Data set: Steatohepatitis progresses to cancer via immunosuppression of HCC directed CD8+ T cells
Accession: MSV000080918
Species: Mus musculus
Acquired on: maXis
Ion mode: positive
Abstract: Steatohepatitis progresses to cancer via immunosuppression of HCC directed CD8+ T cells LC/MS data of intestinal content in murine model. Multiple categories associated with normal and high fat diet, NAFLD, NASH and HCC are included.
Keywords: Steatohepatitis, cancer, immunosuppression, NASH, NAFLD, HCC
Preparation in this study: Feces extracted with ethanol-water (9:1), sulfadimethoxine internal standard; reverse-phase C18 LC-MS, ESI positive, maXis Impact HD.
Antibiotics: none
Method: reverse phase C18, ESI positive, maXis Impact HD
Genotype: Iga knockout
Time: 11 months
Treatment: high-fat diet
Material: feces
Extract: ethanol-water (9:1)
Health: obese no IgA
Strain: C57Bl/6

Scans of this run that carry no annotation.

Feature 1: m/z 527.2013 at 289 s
MAJOR [>33%]: 411.221; 413.269; 429.240; 527.202; 412.224 | MODERATE [8-33%]: 447.245; 415.323; 355.264; 524.250; 406.267; 285.180; 231.178; 254.144; 525.374; 525.307; 393.185; 525.227; 86.093; 524.290; 413.184; 409.275; 139.110; 143.112; 471.284; 524.343; 415.280; 351.219; 512.263; 466.261; 245.129; 524.030; 90.061; 337.149; 430.238; 487.175; 262.265

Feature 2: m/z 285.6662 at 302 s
MAJOR [>33%]: 272.157; 224.127; 242.135; 260.148; 215.123; 251.142 | MODERATE [8-33%]: 206.115; 233.128; 263.152; 254.149; 197.108; 159.116; 133.108; 190.093; 81.070; 203.064; 211.147; 203.101; 105.071; 184.095; 200.117; 183.109; 231.179; 187.105; 245.151; 171.085; 209.119; 224.263; 261.144 | MINOR [<8%]: 176.102; 248.020; 198.051; 131.052; 154.064

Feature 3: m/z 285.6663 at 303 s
MAJOR [>33%]: 224.126; 233.131; 215.123; 260.146; 242.139; 251.142 | MODERATE [8-33%]: 272.156; 263.153; 159.117; 206.113; 178.100; 254.145; 283.166; 271.122; 255.216; 269.151; 136.049; 173.099; 211.138; 157.021; 157.071; 95.084; 154.072 | MINOR [<8%]: 251.182; 223.868; 182.103; 199.066; 97.991; 161.130; 230.872; 185.088; 198.095; 134.051; 216.122; 219.065; 197.000

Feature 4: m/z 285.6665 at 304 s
MAJOR [>33%]: 224.127; 233.131; 242.137; 251.146; 215.118; 206.117 | MODERATE [8-33%]: 260.148; 272.157; 197.109; 159.117; 263.153; 269.150; 171.085; 183.087; 81.068; 274.156; 165.080; 252.838 | MINOR [<8%]: 243.138; 225.132; 193.105; 196.100; 253.114; 254.143; 175.082; 213.080; 275.090; 191.100; 187.103; 203.104; 215.015; 200.108; 272.083; 139.115

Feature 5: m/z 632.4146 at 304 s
MAJOR [>33%]: 632.414; 355.265 | MODERATE [8-33%]: 447.239; 429.228; 411.221; 448.246; 373.270; 356.269; 374.284; 179.144; 430.232; 466.254; 465.257; 293.976; 155.101; 416.170; 627.587; 479.287; 630.375 | MINOR [<8%]: 629.368; 133.101; 613.381; 331.154; 236.179; 271.130; 591.946; 120.079; 257.187; 313.166; 623.410; 328.961; 607.331; 372.211; 469.234; 412.225; 428.189

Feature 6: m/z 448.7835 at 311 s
MAJOR [>33%]: 355.267; 429.235; 410.259; 447.239; 437.773; 419.766 | MODERATE [8-33%]: 446.232; 373.270; 419.258; 392.256; 409.250; 411.219; 418.254; 135.118; 428.273; 353.253; 371.258; 428.773; 162.137; 245.156; 427.252; 170.109; 391.285; 430.248; 437.276; 213.167; 431.155; 446.275; 121.100; 133.953; 287.178; 131.090; 333.178; 277.190; 409.765; 446.299

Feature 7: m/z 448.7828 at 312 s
MAJOR [>33%]: 447.238; 437.269; 429.236; 355.267; 373.276; 353.256; 427.218; 418.256; 445.230; 409.250; 161.134; 430.237; 392.755; 409.752; 389.272 | MODERATE [8-33%]: 419.263; 173.131; 431.298; 391.281; 285.187; 427.755; 241.202; 157.100; 255.214; 392.254; 435.270; 354.248; 427.269; 211.167; 410.256; 86.095; 371.256; 356.270; 159.117; 410.760; 228.184

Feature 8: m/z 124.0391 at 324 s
MAJOR [>33%]: 124.038 | MODERATE [8-33%]: 123.054; 124.084

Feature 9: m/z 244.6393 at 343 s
MAJOR [>33%]: 242.136; 224.126; 233.133 | MODERATE [8-33%]: 206.116; 215.125; 225.130; 81.068; 188.104; 201.140; 144.102; 95.090; 107.083 | MINOR [<8%]: 168.082; 197.104; 93.073; 159.034; 214.122; 243.134; 132.060; 169.068; 173.130; 236.138; 184.091; 213.020; 215.052; 217.095; 226.134; 145.059; 170.113; 181.087; 219.077; 178.088; 179.074; 187.979; 141.027; 219.053

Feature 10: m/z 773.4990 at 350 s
MAJOR [>33%]: 387.256; 369.245 | MODERATE [8-33%]: 388.257; 311.204 | MINOR [<8%]: 373.275; 370.245; 389.259; 173.098; 388.206; 356.263; 155.086; 351.238

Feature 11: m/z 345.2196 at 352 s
MAJOR [>33%]: 345.220 | MODERATE [8-33%]: 285.196; 284.202; 309.208; 146.062; 184.074; 343.241 | MINOR [<8%]: 301.216; 286.200; 307.173; 170.060; 202.116; 94.028; 240.215; 169.140; 170.094; 309.114; 149.124; 156.082; 330.229; 117.069; 228.186; 255.188; 156.173; 166.125; 328.195; 163.058; 251.154; 123.118; 159.034; 161.070; 216.065; 325.166; 156.062; 198.052; 219.082

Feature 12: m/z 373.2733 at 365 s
MAJOR [>33%]: 355.263; 373.279; 371.257; 357.290; 353.253 | MODERATE [8-33%]: 356.297; 356.258; 125.092; 121.106; 135.116; 254.201; 146.108; 321.234; 169.125; 170.112; 119.084; 337.259; 213.169; 349.160; 177.131; 237.149; 354.246; 279.202; 127.077; 167.105; 243.210; 133.099; 217.102; 312.185; 343.161; 145.075; 205.086; 139.077; 149.105; 183.123; 233.185

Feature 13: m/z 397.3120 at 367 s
MAJOR [>33%]: 397.315; 81.068; 173.133; 145.100 | MODERATE [8-33%]: 395.235; 115.055; 161.060; 395.207; 381.232; 199.152; 377.267; 379.251; 377.231; 383.299; 317.245; 143.086; 395.272; 121.101; 363.166; 215.139; 253.149; 361.244; 336.209; 363.257; 379.297; 395.669; 183.147; 315.161; 80.058; 300.202; 325.041; 83.084; 137.063; 277.215; 118.091; 123.116

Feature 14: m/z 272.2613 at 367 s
MAJOR [>33%]: 254.250 | MODERATE [8-33%]: 255.254; 224.236; 236.236 | MINOR [<8%]: 272.260; 253.185; 208.805; 112.115; 242.140; 248.178; 259.120; 225.025; 198.226; 222.146; 238.154

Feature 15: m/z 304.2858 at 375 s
MAJOR [>33%]: 304.287 | MODERATE [8-33%]: 147.116; 84.081; 286.269 | MINOR [<8%]: 151.122; 201.128; 177.168; 81.069; 287.206; 126.064; 250.152; 252.149; 149.016; 206.862; 135.013; 240.252; 240.990; 253.077; 261.083; 237.096; 257.239; 292.159; 226.237; 95.082; 170.035; 268.271; 107.047; 110.076; 119.080; 121.100; 185.137; 224.166; 258.874; 183.121; 241.045; 250.247

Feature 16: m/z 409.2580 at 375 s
MAJOR [>33%]: 391.287; 355.265; 373.275; 409.259; 309.258; 337.254 | MODERATE [8-33%]: 392.288; 356.268; 310.261; 374.282; 145.100; 357.277; 293.227; 201.165; 375.278; 185.134; 213.165; 215.181; 271.226; 147.117; 327.273; 199.147; 161.133; 239.182 | MINOR [<8%]: 407.258; 159.116; 227.183; 133.099; 245.156; 171.120; 338.252; 175.148; 227.142; 393.293; 131.087; 173.135

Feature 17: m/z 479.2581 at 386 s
MAJOR [>33%]: 479.262; 477.315; 386.215; 462.342; 149.096 | MODERATE [8-33%]: 477.277; 415.214; 121.103; 300.232; 119.090; 135.080; 463.348; 384.306; 145.059; 191.091; 159.116; 161.131; 165.092; 279.227; 151.045; 129.065; 277.182; 264.269; 135.118; 425.353; 179.137; 376.241; 133.103; 417.233; 461.246; 206.100; 441.327; 131.088; 252.205; 319.235; 443.324

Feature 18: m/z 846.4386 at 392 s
MAJOR [>33%]: 437.194 | MODERATE [8-33%]: 415.213; 119.085; 432.238; 438.197; 416.215; 135.080

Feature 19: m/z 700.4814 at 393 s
MAJOR [>33%]: 268.266; 286.277 | MODERATE [8-33%]: 269.269; 184.075; 700.491; 698.418; 437.189 | MINOR [<8%]: 287.282; 238.254; 287.265; 337.245; 251.274; 286.231; 680.126; 698.362; 125.003; 698.470; 235.155; 288.059; 331.263; 683.348; 119.084; 403.317; 697.912; 387.284; 684.366; 483.808

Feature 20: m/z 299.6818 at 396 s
MAJOR [>33%]: 256.151; 265.156; 238.141 | MODERATE [8-33%]: 247.149; 274.159; 229.137; 257.152; 215.118; 206.114; 133.104; 174.105; 268.161; 97.989; 232.144; 175.116; 250.143; 286.170; 182.102; 192.144; 235.164; 105.071; 266.155; 150.061; 159.120; 215.140; 220.122; 267.925 | MINOR [<8%]: 164.075; 210.960; 233.131; 162.139; 224.071; 195.128; 250.254; 133.063; 247.048

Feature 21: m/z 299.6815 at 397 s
MAJOR [>33%]: 256.152; 247.148; 265.157; 268.164 | MODERATE [8-33%]: 224.125; 257.158; 277.163; 266.151; 107.084; 206.113; 215.127; 286.155; 238.137; 98.000; 145.082; 286.182; 282.283; 106.087; 281.111; 97.985; 149.136; 158.080; 193.073; 259.166; 274.172; 205.092; 283.264; 176.102; 294.056; 136.074; 267.196; 129.052; 233.090 | MINOR [<8%]: 117.069

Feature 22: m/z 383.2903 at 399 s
MAJOR [>33%]: 381.249; 381.206; 347.255; 263.207; 363.257; 307.200; 364.252; 349.274; 353.664; 165.121; 350.306; 95.053; 120.087; 158.118 | MODERATE [8-33%]: 381.754; 91.056; 346.239; 380.199; 121.098; 252.747; 309.224; 374.237; 123.054; 161.092; 172.121; 288.201; 211.931; 348.267; 367.330; 367.369; 143.084; 335.271; 129.087; 229.157; 293.202; 243.176

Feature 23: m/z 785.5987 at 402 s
MAJOR [>33%]: 468.310; 184.075 | MODERATE [8-33%]: 469.311; 357.282; 318.302 | MINOR [<8%]: 358.288; 319.301; 470.316; 375.293

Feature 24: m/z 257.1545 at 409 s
MAJOR [>33%]: 234.138; 225.134; 246.150 | MODERATE [8-33%]: 237.145; 216.127; 243.143; 83.083; 164.083; 170.077; 226.131; 95.083; 207.031; 239.151; 235.139 | MINOR [<8%]: 121.105; 233.083; 109.100; 207.056; 198.119; 233.133; 246.202; 79.053; 120.090; 135.119; 169.097; 107.087; 156.073; 183.094; 108.005; 249.081

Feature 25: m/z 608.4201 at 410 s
MAJOR [>33%]: 608.422; 357.280; 449.258; 413.240 | MODERATE [8-33%]: 431.248; 358.286; 395.229; 450.266; 467.266; 599.416; 432.251; 447.244 | MINOR [<8%]: 414.240; 599.918; 161.134; 359.283; 590.915; 396.239; 247.168; 215.182; 403.269; 412.277; 189.166; 221.154; 147.119; 175.146

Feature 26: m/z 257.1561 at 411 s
MAJOR [>33%]: 234.139; 246.149; 225.133 | MODERATE [8-33%]: 233.132; 237.144; 243.143; 149.133; 216.131; 190.100; 197.101 | MINOR [<8%]: 178.093; 239.152; 171.081; 207.130; 93.069; 198.110; 255.152; 253.113; 187.147; 181.088; 211.064; 166.079; 215.059; 245.138

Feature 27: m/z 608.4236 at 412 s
MAJOR [>33%]: 608.422; 357.280; 413.238; 449.260 | MODERATE [8-33%]: 431.245; 358.279; 450.256; 467.266; 599.916; 605.362; 447.246; 395.230; 402.778 | MINOR [<8%]: 359.288; 339.283; 216.065; 606.445; 599.433; 261.184; 224.153; 414.246; 415.192; 432.252; 207.141; 229.204; 275.201; 590.918; 161.133; 189.131; 404.274; 249.181; 411.781; 422.278; 429.238; 191.143; 415.221

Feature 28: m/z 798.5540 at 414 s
MAJOR [>33%]: 307.265; 410.267 | MODERATE [8-33%]: 329.249; 406.267; 308.265; 357.279; 408.309; 403.249; 407.273; 409.254; 173.092; 405.271 | MINOR [<8%]: 221.158; 184.074; 796.447; 410.339; 409.337; 411.269; 201.165; 347.260; 307.192; 389.237; 137.136; 405.223; 133.064; 402.234; 795.494; 373.266; 238.261; 217.128; 261.187; 261.225

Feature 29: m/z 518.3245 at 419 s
MAJOR [>33%]: 516.307; 518.321; 457.234; 184.075; 104.106 | MODERATE [8-33%]: 458.239; 311.257; 86.095 | MINOR [<8%]: 515.323; 105.109; 146.981; 125.001; 337.269; 230.115; 173.133; 268.232

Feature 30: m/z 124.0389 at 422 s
MAJOR [>33%]: 124.038 | MODERATE [8-33%]: 91.042

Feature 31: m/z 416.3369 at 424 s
MAJOR [>33%]: 416.334 | MODERATE [8-33%]: 119.084; 145.101; 139.074; 337.189; 383.291; 147.118; 85.026; 133.100; 199.148; 175.150; 143.086; 315.238; 289.246; 237.220; 159.116; 361.231; 295.203; 221.152; 276.147; 318.209; 330.265; 374.185; 397.757; 222.140; 397.266; 223.966; 258.053; 370.275; 145.052; 399.775 | MINOR [<8%]: 95.088; 137.134; 147.074; 215.177; 129.089

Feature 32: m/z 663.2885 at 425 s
MAJOR [>33%]: 337.275 | MODERATE [8-33%]: 338.277; 155.011; 663.289; 661.432; 580.303; 173.021; 361.280; 229.046 | MINOR [<8%]: 147.117; 211.039; 645.264; 188.094; 646.327; 647.368; 628.325; 247.060; 206.102; 95.084; 220.042; 282.293; 646.285; 462.356; 661.286; 81.066; 145.101; 152.066; 234.974; 562.295

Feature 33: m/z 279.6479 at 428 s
MAJOR [>33%]: 86.096; 240.098; 184.076; 241.108; 104.105; 162.949; 118.913; 181.026; 198.968; 216.971; 149.028; 210.973; 218.147; 221.078 | MODERATE [8-33%]: 257.116; 271.156; 177.164; 188.947; 256.154; 140.923; 152.014; 195.948; 246.241; 81.067; 250.943; 255.011; 92.057; 121.060; 241.062

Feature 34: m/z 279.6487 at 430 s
MAJOR [>33%]: 240.100; 124.999; 184.075 | MODERATE [8-33%]: 256.153; 118.922; 225.015; 81.067; 229.138; 258.115; 181.023; 173.016; 264.782; 103.991; 231.085; 159.043; 161.018; 240.031; 247.143; 278.148; 185.078; 104.107; 189.165; 270.144; 168.838; 205.997; 257.151; 177.130; 216.974; 241.103

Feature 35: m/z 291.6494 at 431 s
MAJOR [>33%]: 184.073; 125.001; 240.101 | MODERATE [8-33%]: 166.063; 181.029; 81.065; 180.957; 228.981; 104.105; 198.971; 288.157; 211.064; 240.069; 162.948; 139.031; 241.102; 105.107; 255.231; 199.980; 165.032; 195.025; 263.106; 148.104; 91.046; 181.053; 181.232; 283.151; 137.136; 187.144; 211.970; 86.093; 172.951; 213.964; 157.099

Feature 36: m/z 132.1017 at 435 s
MAJOR [>33%]: 132.101; 86.095 | MINOR [<8%]: 87.097; 113.961

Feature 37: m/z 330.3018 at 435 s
MAJOR [>33%]: 330.304 | MODERATE [8-33%]: 323.154; 121.112; 312.298; 268.117 | MINOR [<8%]: 233.156; 247.240; 251.185; 276.139; 313.288; 254.285; 319.165; 285.125; 109.064; 130.081; 104.998; 249.253; 289.127; 293.216; 295.215; 77.040; 95.085; 198.034; 221.104; 265.155; 266.256; 282.277; 215.110; 310.043; 320.172; 315.234; 109.101; 290.962; 147.045; 183.139; 187.017

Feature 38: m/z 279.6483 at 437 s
MAJOR [>33%]: 184.074; 125.000; 190.962; 167.043; 86.094; 216.984; 210.967 | MODERATE [8-33%]: 104.106; 234.944; 240.105; 198.968; 162.950; 130.999; 136.931; 199.977; 269.987; 109.110; 130.030; 138.933; 180.953; 271.107; 112.987; 193.120; 222.045; 226.016; 252.007; 228.988; 249.064; 175.154; 137.131; 221.191; 267.123

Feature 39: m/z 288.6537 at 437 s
MAJOR [>33%]: 184.077; 240.105; 214.949; 256.003; 180.962; 228.983 | MODERATE [8-33%]: 86.096; 240.227; 162.951; 135.926; 166.068; 263.726; 255.136; 273.007; 104.105; 163.016; 133.103; 136.988; 208.978; 224.115; 251.106; 93.065; 210.124; 244.042; 145.975; 232.122; 252.212

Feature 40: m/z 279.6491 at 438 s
MAJOR [>33%]: 184.073; 104.105; 158.039 | MODERATE [8-33%]: 136.931; 118.920; 210.972; 180.960; 228.979; 258.125; 240.106; 192.966; 154.945; 95.081; 112.993; 168.997; 244.026; 151.036; 124.998; 181.001; 240.027; 257.081; 97.098; 181.118; 210.197; 252.120
